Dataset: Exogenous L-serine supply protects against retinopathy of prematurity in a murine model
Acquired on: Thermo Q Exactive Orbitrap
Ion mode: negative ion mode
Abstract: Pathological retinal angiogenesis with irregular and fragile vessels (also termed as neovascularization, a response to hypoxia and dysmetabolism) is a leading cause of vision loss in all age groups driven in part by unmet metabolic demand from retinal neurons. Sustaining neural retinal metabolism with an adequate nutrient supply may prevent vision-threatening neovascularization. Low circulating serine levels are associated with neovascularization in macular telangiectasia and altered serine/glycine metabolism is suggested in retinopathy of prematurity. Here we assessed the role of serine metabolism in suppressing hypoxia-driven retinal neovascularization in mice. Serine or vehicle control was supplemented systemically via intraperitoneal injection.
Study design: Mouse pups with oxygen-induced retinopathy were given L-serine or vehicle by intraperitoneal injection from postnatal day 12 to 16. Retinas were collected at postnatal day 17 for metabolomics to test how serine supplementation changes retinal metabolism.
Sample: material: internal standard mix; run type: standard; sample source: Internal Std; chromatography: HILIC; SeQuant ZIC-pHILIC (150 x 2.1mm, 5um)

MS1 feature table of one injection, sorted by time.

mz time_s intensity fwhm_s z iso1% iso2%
192.0764 373 1.0e4 50 - - -
203.0753 373 7.7e3 50 - - -
254.1037 373 7.3e3 19 - - -
139.0692 373 6.0e3 12 - - -
250.0834 374 1.4e4 50 - - -
78.3934 374 1.3e4 24 - - -
88.4991 374 9.7e3 9 - - -
69.9252 374 8.8e3 17 - - -
575.3034 374 8.1e3 11 - - -
202.1085 374 7.5e3 16 - - -
236.0929 374 7.5e3 13 - - -
226.5565 374 5.7e3 12 - - -
107.0554 378 1.7e4 16 - - -
217.0911 378 7.7e3 21 - - -
94.9964 379 2.0e4 5 - - -
254.9054 379 1.2e4 77 - - -
109.0029 379 6.1e3 7 - - -
216.9204 381 7.4e3 32 - - -
258.0984 381 6.8e3 17 - - -
176.9278 382 1.5e4 94 - - -
396.8636 382 1.1e4 16 - - -
334.9373 382 9.6e3 55 - - -
183.0298 382 8.7e3 23 - - -
118.9919 382 8.5e3 221 - - -
88.4981 382 8.4e3 23 - - -
280.0940 382 6.7e3 9 - - -
341.1945 383 1.8e4 119 - - -
265.1468 383 1.6e4 59 - - -
140.9848 383 1.3e4 13 - - -
221.9995 383 1.0e4 32 - - -
203.0672 383 7.5e3 27 - - -
260.1140 383 7.1e3 16 - - -
162.0406 383 6.7e3 12 - - -
255.1578 383 5.9e3 15 - - -
139.0134 385 1.1e4 19 - - -
471.1169 385 1.1e4 48 - - -
126.0546 385 7.1e3 29 - - -
337.8970 385 6.8e3 29 - - -
111.0379 385 6.7e3 19 - - -
186.0658 386 1.3e4 43 - - -
165.0400 386 7.9e3 15 - - -
136.9352 386 7.8e3 35 - - -
195.0873 386 7.8e3 64 - - -
134.8647 387 6.4e3 11 - - -
148.9717 387 6.0e3 9 - - -
94.9624 389 2.5e4 63 - - -
112.9842 389 7.1e3 18 - - -
337.9051 389 6.6e3 16 - - -
227.0345 389 6.2e3 13 - - -
310.0345 390 1.8e4 14 - - -
293.8899 390 1.5e4 81 - - -
294.8871 390 9.2e3 15 - - -
172.9152 390 8.5e3 47 - - -
462.3600 390 7.9e3 14 - - -
241.0011 390 7.8e3 29 - - -
116.9999 390 6.4e3 20 - - -
485.1326 391 2.9e4 36 - - -
499.1481 391 2.4e4 48 - - -
139.9974 391 1.7e4 16 - - -
86.0316 391 1.1e4 39 - - -
341.2048 391 9.8e3 8 - - -
327.1897 391 9.6e3 52 - - -
85.0395 391 9.6e3 19 - - -
293.1783 391 9.1e3 36 - - -
129.0906 391 8.9e3 24 - - -
311.9005 391 8.8e3 56 - - -
167.9818 391 8.5e3 46 - - -
906.2158 391 7.2e3 116 - - -
101.0051 391 6.4e3 10 - - -
226.5557 391 5.5e3 11 - - -
107.0554 393 1.7e4 10 - - -
323.1675 393 1.0e4 101 - - -
216.8288 393 7.7e3 14 - - -
337.1832 393 7.6e3 35 - - -
263.1039 393 7.0e3 8 - - -
195.0494 393 6.5e3 10 - - -
94.9629 394 2.2e4 11 - - -
236.0928 394 8.0e3 11 - - -
280.1305 394 6.6e3 7 - - -
73.0282 395 1.8e4 27 - - -
147.0742 395 7.4e3 24 - - -
122.9661 395 6.2e3 16 - - -
139.0056 397 2.0e4 166 - - -
313.1740 397 9.7e3 31 - - -
109.0599 397 5.7e3 19 - - -
188.0644 398 8.9e3 11 - - -
283.0299 398 8.1e3 38 - - -
148.0865 398 5.6e3 12 - - -
192.0876 400 1.8e4 24 - - -
134.8634 400 1.4e4 44 - - -
94.0034 400 1.1e4 40 - - -
239.0674 400 8.8e3 12 - - -
217.1080 400 8.3e3 60 - - -
103.0289 400 7.9e3 32 - - -
144.0187 400 7.9e3 8 - - -
235.0725 400 6.6e3 17 - - -
265.1196 400 5.6e3 8 - - -
94.9960 401 2.5e4 27 - - -
188.0199 401 9.1e3 31 - - -
211.0804 401 6.8e3 24 - - -
